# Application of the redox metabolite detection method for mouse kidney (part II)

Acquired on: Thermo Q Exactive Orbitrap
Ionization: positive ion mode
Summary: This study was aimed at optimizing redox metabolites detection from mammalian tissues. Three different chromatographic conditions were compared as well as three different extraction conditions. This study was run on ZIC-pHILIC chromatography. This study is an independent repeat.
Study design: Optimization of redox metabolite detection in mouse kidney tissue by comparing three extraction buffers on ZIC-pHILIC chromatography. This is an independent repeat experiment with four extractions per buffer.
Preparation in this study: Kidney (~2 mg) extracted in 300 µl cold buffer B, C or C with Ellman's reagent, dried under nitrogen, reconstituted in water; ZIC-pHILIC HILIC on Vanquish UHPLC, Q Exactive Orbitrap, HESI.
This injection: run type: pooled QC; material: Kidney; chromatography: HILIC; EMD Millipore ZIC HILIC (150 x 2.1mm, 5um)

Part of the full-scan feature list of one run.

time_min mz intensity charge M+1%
9.34 133.061 2.0e6 1 8
9.34 261.144 1.3e6 1 11
9.37 190.119 3.0e6 1 9
9.37 337.079 1.7e6 1 16
9.37 189.123 1.6e6 1 10
9.37 144.982 1.6e6 - -
9.39 686.099 9.5e5 1 23
9.42 333.086 2.0e7 1 12
9.42 233.113 3.4e6 1 11
9.47 360.141 1.7e6 1 11
9.47 269.113 1.4e6 1 14
9.49 90.055 3.0e6 1 4
9.49 219.097 2.2e6 1 9
9.54 148.060 1.5e8 - -
9.54 156.077 3.7e6 1 7
9.54 263.123 1.3e6 1 12
9.56 137.046 7.9e6 - -
9.56 355.068 3.3e6 1 12
9.56 102.055 2.1e6 - -
9.56 118.086 1.6e6 - -
9.56 345.127 1.4e6 1 16
9.56 384.115 1.0e6 1 17
9.59 323.145 2.4e6 1 15
9.59 298.176 1.5e6 1 14
9.61 227.114 9.6e6 1 10
9.61 104.071 4.2e6 1 5
9.61 170.042 1.8e6 - -
9.61 148.056 1.3e6 - -
9.64 332.145 2.9e6 1 14
9.66 106.050 2.1e6 - -
9.69 148.060 2.4e8 1 5
9.69 130.050 4.2e7 - -
9.69 84.044 4.4e6 1 5
9.69 238.045 4.3e6 1 6
9.69 102.055 3.1e6 - -
9.69 309.129 3.0e6 1 12
9.71 76.039 6.2e6 1 3
9.71 425.044 1.5e6 - -
9.71 453.101 1.4e6 1 13
9.71 371.058 1.1e6 1 12
9.74 118.061 7.3e7 1 3
9.74 216.063 4.4e7 1 5
9.74 431.119 3.6e6 1 13
9.74 198.053 2.3e6 1 7
9.76 185.071 1.3e6 - -
9.79 399.130 8.0e6 1 9
9.81 301.127 4.7e6 1 11
9.81 184.081 2.1e6 - -
9.83 399.144 2.1e7 1 16
9.83 367.139 1.9e7 1 10
9.83 560.079 5.5e6 1 18
9.83 173.021 4.8e6 - -
9.86 184.073 5.6e8 1 5
9.86 505.070 2.5e7 1 21
9.86 134.045 1.8e7 1 5
9.86 262.050 1.3e7 1 4
9.86 206.055 3.3e6 1 6
9.86 185.070 2.1e6 - -
9.86 688.136 1.8e6 1 22
9.86 125.000 1.4e6 - -
9.86 965.101 1.3e6 1 42
9.86 389.239 1.2e6 1 19
9.86 527.052 1.0e6 1 26
9.86 298.096 1.0e6 - -
9.88 74.096 6.0e6 - -
9.88 162.076 2.3e6 1 8
9.88 116.034 1.7e6 - -
9.88 88.039 1.3e6 - -
9.91 378.069 1.2e6 - -
9.93 173.021 1.3e7 1 3
9.93 448.048 3.5e6 1 18
9.93 98.984 1.6e6 - -
9.96 176.103 6.6e6 1 7
9.96 159.076 2.8e6 1 5
9.96 306.058 2.3e6 1 8
9.96 333.140 2.2e6 1 12
9.96 195.003 1.6e6 - -
9.96 259.140 1.3e6 - -
9.96 292.114 9.6e5 1 14
9.98 428.037 1.2e7 1 12
10.04 178.071 1.6e6 1 4
10.04 275.052 9.5e5 - -
10.08 325.043 5.1e6 1 10
10.08 335.064 2.0e6 1 13
10.11 300.084 2.0e6 1 12
10.11 204.087 1.7e6 - -
10.11 245.113 1.4e6 1 10
10.15 276.119 3.8e7 1 11
10.15 205.082 2.1e7 1 8
10.15 489.115 1.3e7 1 16
10.15 608.089 5.2e6 1 20
10.15 270.100 1.3e6 - -
10.15 630.071 1.0e6 1 21
10.15 245.061 9.6e5 2 15
10.19 166.071 5.3e6 1 7
10.19 298.052 2.5e6 1 7
10.19 272.160 1.7e6 1 14
10.22 353.112 1.9e6 1 12
10.22 319.125 1.8e6 1 12
10.22 176.067 1.8e6 1 6
10.22 273.119 1.5e6 1 13
10.26 462.129 5.5e6 1 18
10.26 341.107 1.5e6 1 10
10.26 255.064 1.3e6 - -
10.29 244.093 1.3e6 1 12
10.33 261.144 2.4e6 - -
10.33 262.103 9.4e5 - -
10.37 349.054 1.3e7 1 11
10.37 241.031 6.9e6 1 5
10.37 371.036 2.3e6 1 10
10.37 137.046 2.1e6 1 5
10.37 235.092 1.5e6 1 9
10.37 285.156 1.3e6 1 12
10.37 233.149 1.2e6 1 9
10.37 283.140 1.2e6 1 14
10.37 263.013 1.1e6 - -
10.37 300.192 9.6e5 1 13
10.40 431.166 1.3e6 1 21
10.44 234.108 3.3e6 1 9
10.44 490.074 1.7e6 1 15
10.44 277.139 1.5e6 1 12
10.44 289.150 1.2e6 1 11
10.51 284.080 1.1e6 1 18
10.55 142.026 1.6e7 1 2
10.55 262.139 6.6e6 1 10
10.55 283.045 4.8e6 1 5
10.55 164.008 1.8e6 - -
10.55 305.027 1.6e6 - -
10.55 424.065 1.3e6 - -
10.69 338.076 6.6e6 1 8
10.69 314.075 4.2e6 1 9
10.69 335.135 1.3e6 1 16
10.73 212.095 6.7e6 - -
10.73 276.155 1.8e6 1 11
10.73 631.150 1.2e6 1 22
10.76 118.086 5.1e6 - -
10.76 137.046 1.7e6 - -
10.76 162.076 1.7e6 - -
10.76 268.102 1.4e6 - -
10.76 223.075 1.0e6 1 9
10.80 290.134 1.1e7 1 11
10.80 249.144 1.2e6 1 10
10.84 219.134 5.8e6 1 10
10.84 247.140 3.0e6 1 11
10.84 324.059 1.3e6 1 10
10.84 561.193 9.7e5 1 26
10.84 260.160 9.4e5 1 11
10.87 203.053 7.0e6 1 5
10.87 231.011 6.5e6 1 6
10.87 389.132 5.5e6 1 14
10.87 383.116 4.9e6 1 12
10.87 447.068 4.0e6 1 13
10.87 305.145 4.0e6 1 10
10.87 198.097 1.8e6 - -
10.87 319.197 1.7e6 1 15
10.87 257.089 1.6e6 1 9
10.87 300.075 1.0e6 1 10
10.87 365.083 9.9e5 1 12
10.87 226.056 9.3e5 - -
10.91 104.107 8.5e6 - -
10.91 285.121 2.8e6 1 10
10.91 557.122 1.6e6 1 20
10.91 246.985 9.8e5 - -
10.94 289.187 2.2e6 1 12
10.94 275.160 1.8e6 1 13
10.94 508.004 9.8e5 - -
10.98 405.009 3.1e6 1 10
10.98 291.155 3.0e6 1 13
10.98 584.089 1.9e6 1 17
11.02 319.161 3.5e6 1 13
11.02 253.118 1.8e6 1 13
11.02 276.119 1.5e6 1 13
11.05 484.117 2.7e6 1 18
11.12 358.113 1.9e7 1 16
11.12 405.162 1.2e6 1 19
11.16 364.065 1.5e7 1 11
11.16 380.095 5.4e6 1 16
11.16 386.047 2.2e6 1 13
11.16 396.069 1.6e6 1 15
11.18 744.083 5.0e6 - -
11.20 291.130 3.7e6 1 11
11.20 123.055 2.6e6 1 9
11.20 277.150 1.3e6 - -
11.20 334.124 1.3e6 1 10
11.23 104.107 1.7e8 - -
11.23 309.165 1.3e6 1 14
11.23 372.545 1.1e6 2 28
11.23 745.086 1.0e6 1 29
11.27 104.103 1.2e6 - -
11.27 205.155 1.1e6 - -
11.30 104.107 2.1e8 1 6
11.30 277.103 4.6e7 1 10
11.30 427.095 2.7e7 1 15
11.30 449.077 3.6e6 1 16
11.30 205.118 3.2e6 1 8
11.34 299.085 1.1e6 1 12
11.41 243.074 1.7e7 1 6
11.41 485.141 1.5e6 1 16
11.41 104.111 1.3e6 - -
11.41 370.074 1.0e6 1 13
